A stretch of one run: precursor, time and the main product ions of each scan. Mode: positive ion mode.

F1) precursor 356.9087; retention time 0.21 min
m/z (Th)	Intensity
90.9770	100
220.9342	82
288.9214	33
82.9454	4
220.0863	2
221.9377	2
289.9247	2

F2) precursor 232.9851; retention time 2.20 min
m/z (Th)	Intensity
153.0284	100
232.9850	83
164.9203	13
125.9357	13
173.0804	8
154.0313	8
88.0218	5
113.9639	4
117.9119	4
112.1293	4

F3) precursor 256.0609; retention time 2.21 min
m/z (Th)	Intensity
131.0465	100
140.0680	77
248.9984	20
200.8682	20
238.0042	19
128.9763	18
244.0980	17
52.0549	15
62.9016	15

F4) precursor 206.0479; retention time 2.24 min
m/z (Th)	Intensity
84.9602	100
59.0499	44
143.9968	36
125.9862	21
102.9706	17
184.9690	12
80.9485	11
116.0531	9
117.0909	6
176.8983	6
172.9328	6
144.0016	6
126.0201	5
84.0214	5

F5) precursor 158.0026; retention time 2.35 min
m/z (Th)	Intensity
125.0025	100
106.9922	81
113.9638	58
128.9507	53
97.0079	44
55.9351	31
135.9452	25
131.9742	21
90.9770	17
72.9377	16
78.9976	15
146.9611	14
90.9481	13
107.9507	11

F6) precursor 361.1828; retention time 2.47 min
m/z (Th)	Intensity
361.1827	100
90.9770	19
158.9639	8
80.9482	4
226.9515	3
164.9204	2
96.9221	2
233.2225	1
231.1987	1
115.9913	1

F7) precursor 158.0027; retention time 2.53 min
m/z (Th)	Intensity
125.0025	100
106.9921	83
113.9638	57
97.0079	52
128.9507	51
55.9351	37
131.9741	23
135.9452	21
90.9771	21
146.9610	18
78.9976	15
90.9481	13
72.0814	12
72.9377	11

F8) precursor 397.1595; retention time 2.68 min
m/z (Th)	Intensity
397.1592	100
80.9484	9
361.1826	6
258.0481	4
91.8853	3
335.1910	3
335.3575	3
124.9352	3
105.9187	3
278.2253	3
161.0887	3
90.9771	3

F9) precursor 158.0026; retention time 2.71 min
m/z (Th)	Intensity
125.0025	100
106.9921	82
113.9638	49
97.0079	45
128.9507	38
55.9351	30
90.9770	25
131.9742	22
135.9452	20
78.9975	18
72.9377	15
146.9610	13
90.9481	12
72.0813	12

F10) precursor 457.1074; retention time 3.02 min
m/z (Th)	Intensity
281.0757	100
118.9717	46
323.0864	30
178.9924	18
282.0788	15
104.9927	11
324.0900	8
255.0582	6
80.9484	5
295.0919	5
301.1049	5
131.9794	5
159.0031	4
457.1081	4

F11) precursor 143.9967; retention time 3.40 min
m/z (Th)	Intensity
100.1124	100
84.9602	51
114.1153	35
121.9662	24
72.0814	17
120.0237	13
102.9706	13
58.0658	6
120.9809	5
122.0194	5
103.9559	5
101.1157	4
115.1187	4
98.0967	4

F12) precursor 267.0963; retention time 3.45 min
m/z (Th)	Intensity
267.0963	100
249.1117	15
54.0613	5
250.8923	5
136.0712	5
151.1546	5
190.9048	5

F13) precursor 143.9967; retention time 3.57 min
m/z (Th)	Intensity
100.1124	100
84.9602	36
114.1153	31
121.9662	27
72.0814	16
120.0236	9
102.9706	8
120.9809	6
103.9558	5
58.0658	5
62.9297	4
115.1186	4
98.0968	4
85.0765	4

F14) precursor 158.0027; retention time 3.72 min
m/z (Th)	Intensity
125.0025	100
106.9921	94
90.9771	91
97.0080	43
113.9638	37
128.9507	35
72.0814	22
55.9351	20
98.0967	15
78.9975	14
146.9609	13
131.9744	13
135.9455	11
72.9378	10

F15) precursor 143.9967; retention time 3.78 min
m/z (Th)	Intensity
100.1124	100
84.9602	39
114.1153	28
121.9662	26
72.0814	14
120.0237	9
102.9705	8
103.9559	8
98.0970	4
98.0605	4
58.0659	4
85.0767	4
115.1188	3
122.0195	3

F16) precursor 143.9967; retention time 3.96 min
m/z (Th)	Intensity
100.1124	100
84.9602	39
121.9662	38
114.1153	23
72.0814	17
103.9559	10
102.9706	9
120.0239	6
62.9297	6
58.0658	4
98.0967	4
101.1156	3
98.0603	3
120.9809	2

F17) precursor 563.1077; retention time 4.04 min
m/z (Th)	Intensity
251.1015	100
118.9716	24
252.1049	19
387.2140	12
293.1117	9
221.0027	8
104.9926	7
80.9484	5
388.2159	5
450.3580	5
193.2232	5
238.9507	5
279.7101	5
165.2137	4

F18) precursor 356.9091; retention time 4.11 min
m/z (Th)	Intensity
90.9771	100
220.9343	62
288.9213	17
80.9484	13
82.9454	6
242.2670	5
206.0238	5
179.8997	5
89.0915	5
214.8213	5
62.9825	4
60.9391	4

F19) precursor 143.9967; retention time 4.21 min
m/z (Th)	Intensity
100.1124	100
121.9662	63
84.9602	33
114.1153	20
72.0814	16
103.9558	16
120.0237	8
62.9297	8
102.9705	7
79.0184	5
120.9809	4
58.0659	4
98.0969	4
88.0236	4

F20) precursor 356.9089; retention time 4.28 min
m/z (Th)	Intensity
90.9770	100
220.9342	70
288.9216	29
82.9454	9
164.9201	7
80.9483	6

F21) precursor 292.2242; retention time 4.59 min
m/z (Th)	Intensity
292.2241	100
80.9483	12
90.9771	6
156.9868	4
130.8671	4
129.9686	4
160.1028	4

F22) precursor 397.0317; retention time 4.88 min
m/z (Th)	Intensity
251.1015	100
252.1051	17
80.9485	13
90.9771	12
325.2932	4
262.9235	4
102.9286	4
64.9781	4

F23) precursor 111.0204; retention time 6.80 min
m/z (Th)	Intensity
87.0045	100
88.0047	92
97.0099	68
89.0024	43
98.0076	31
96.0098	10
77.9993	9
70.0658	7
90.9482	6
69.0453	6
72.9377	4
70.0294	4
83.0608	4
98.9614	3

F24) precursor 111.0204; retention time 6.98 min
m/z (Th)	Intensity
88.0047	100
87.0045	86
97.0098	69
89.0024	50
98.0075	23
96.0096	13
70.0657	10
69.0454	5
83.0609	5
106.0151	5
70.0293	4
98.9619	4
77.9994	4
72.9377	3

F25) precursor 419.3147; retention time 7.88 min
m/z (Th)	Intensity
149.0232	100
71.0861	58
85.1016	37
57.0706	29
150.0265	10
86.1052	4
167.0339	3
72.0895	2

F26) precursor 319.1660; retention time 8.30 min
m/z (Th)	Intensity
319.1660	100
184.8887	71
252.8761	9
90.9771	8
182.8939	2

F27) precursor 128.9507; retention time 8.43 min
m/z (Th)	Intensity
87.0045	100
113.9638	69
96.0097	14
77.9993	7
86.0068	6
111.9685	5
112.9669	4
88.9530	3

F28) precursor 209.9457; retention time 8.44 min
m/z (Th)	Intensity
84.9602	100
146.0296	93
80.9483	28
143.9967	25
102.9705	23
145.0001	17
88.9530	17
85.9635	15
86.9561	14
125.9862	13
64.0165	12
118.0349	12
128.0193	12
164.0400	11

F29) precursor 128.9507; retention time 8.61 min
m/z (Th)	Intensity
87.0044	100
113.9638	70
96.0096	12
77.9993	8
86.0068	7
111.9685	5
97.0079	3

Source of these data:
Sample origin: Homo sapiens
Acquired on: Q Exactive
Material: blood plasma
Dataset: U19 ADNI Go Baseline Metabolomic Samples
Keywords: plasma
